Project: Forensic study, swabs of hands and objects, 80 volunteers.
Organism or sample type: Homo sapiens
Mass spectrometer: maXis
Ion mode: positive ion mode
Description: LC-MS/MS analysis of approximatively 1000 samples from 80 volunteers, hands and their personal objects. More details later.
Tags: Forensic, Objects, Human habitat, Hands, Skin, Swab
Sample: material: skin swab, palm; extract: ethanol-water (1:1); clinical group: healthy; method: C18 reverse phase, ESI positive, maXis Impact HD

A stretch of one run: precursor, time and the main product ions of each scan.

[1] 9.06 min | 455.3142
#M/Z,Rel. Int.
455.318,1000
453.360,481
453.230,181
123.113,174
452.533,153
376.735,147
453.288,138
184.889,135
158.977,133
201.121,131
453.525,124
342.776,117
327.306,111
389.249,108
337.117,104
397.355,104
114.094,99
409.428,99
101.075,97
373.224,97
402.387,95
452.388,93
341.350,90
284.927,86
315.164,86
205.862,83
452.333,83
274.033,81

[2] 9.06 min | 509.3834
#M/Z,Rel. Int.
509.378,1000
507.394,708
507.387,510
507.343,401
441.295,354
243.136,349
191.147,339
443.281,333
306.894,328
467.342,328
484.760,328
396.836,323
507.455,318
263.069,312
358.321,312
109.065,302
379.808,302
215.794,292
376.962,292
489.819,286
495.402,286
378.856,281
158.957,276
408.427,276
487.824,276
155.076,271
227.111,266
472.194,266

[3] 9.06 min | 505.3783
#M/Z,Rel. Int.
505.379,1000
169.094,451
195.117,446
269.811,383
373.201,342
139.077,337
467.501,332
262.869,316
119.082,311
111.040,306
320.868,301
503.388,301
172.124,295
103.057,290
191.075,290
195.097,290
462.353,275
503.134,275
503.740,275
412.717,270
414.330,270
161.147,264
436.834,264
461.183,259
487.069,259
158.964,254
387.275,254
462.276,249

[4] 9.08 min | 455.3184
#M/Z,Rel. Int.
455.320,1000
453.356,233
452.517,220
316.209,207
453.526,196
210.878,183
210.108,178
137.131,149
155.034,149
252.868,149
414.270,149
267.040,147
322.043,147
184.894,144
413.359,144
385.321,141
417.248,139
197.207,134
265.897,134
82.966,131
227.084,131
406.898,131
407.331,131
101.069,128
285.161,126
280.957,123
397.386,123
416.806,123

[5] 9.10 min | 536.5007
#M/Z,Rel. Int.
489.796,1000
336.794,895
536.497,895
426.783,886
280.266,828
306.838,724
381.344,714
474.849,714
255.063,667
138.066,647
101.063,629
121.097,629
325.806,629
264.237,600
281.277,600
487.815,600
290.256,590
336.901,590
282.278,581
379.192,581
506.810,572
80.947,562
343.807,562
153.080,552
334.818,552
471.811,552
522.844,552
127.079,533

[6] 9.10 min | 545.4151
#M/Z,Rel. Int.
261.148,1000
545.411,899
543.379,498
430.867,296
269.031,267
352.904,263
543.441,259
348.211,251
113.132,243
206.896,239
381.243,235
262.170,231
428.238,231
216.928,219
306.879,215
345.058,215
289.174,206
305.283,202
191.023,198
308.890,198
378.194,198
117.094,194
105.068,190
338.959,190
543.568,190
402.742,186
468.399,182
226.976,178

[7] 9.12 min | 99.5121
#M/Z,Rel. Int.
97.014,1000
98.001,700

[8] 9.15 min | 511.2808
#M/Z,Rel. Int.
142.938,1000
203.180,203
511.280,183
508.472,176
469.316,147
238.012,118
263.198,117
493.381,117
461.016,115
112.980,113
466.373,109
189.176,108
469.360,108
192.176,104
90.984,102
188.875,102
216.917,102
509.355,102
144.945,100
163.160,100
238.235,100
471.806,97
495.427,97
509.421,97
160.948,95
177.099,95
430.335,95
236.233,93

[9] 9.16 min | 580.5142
#M/Z,Rel. Int.
577.399,1000
578.403,722
164.916,621
563.482,594
255.270,540
210.924,529
564.481,439
117.094,417
101.103,390
196.104,369
433.371,348
521.427,342
213.130,337
181.124,315
564.441,315
280.275,305
563.539,305
313.313,294
337.095,294
372.361,294
166.796,289
321.168,289
237.077,284
314.758,284
375.886,284
155.103,278
384.301,278
489.349,278

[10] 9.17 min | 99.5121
#M/Z,Rel. Int.
97.007,1000
98.005,836

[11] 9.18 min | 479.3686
#M/Z,Rel. Int.
479.373,1000
161.102,171
437.174,132
149.138,121
135.115,117
275.839,117
133.080,112
194.027,112
303.140,110
146.061,108
370.246,108
477.295,108
127.142,106
439.121,106
174.054,104
228.163,104
433.317,104
434.336,102
119.079,100
407.126,100
143.086,95
440.130,95
179.107,91
155.138,89
268.096,89
369.833,89
113.005,87
225.042,86

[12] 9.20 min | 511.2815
#M/Z,Rel. Int.
142.937,1000
511.275,305
160.948,231
469.329,204
489.806,155
469.357,147
246.802,142
355.070,126
262.801,116
82.946,115
209.115,113
428.802,110
507.853,105
330.172,102
470.331,102
226.955,100
443.343,97
494.440,97
426.804,94
472.098,94
96.921,92
222.046,90
316.799,90
211.092,89
374.884,87
143.933,86
225.762,86
471.809,84
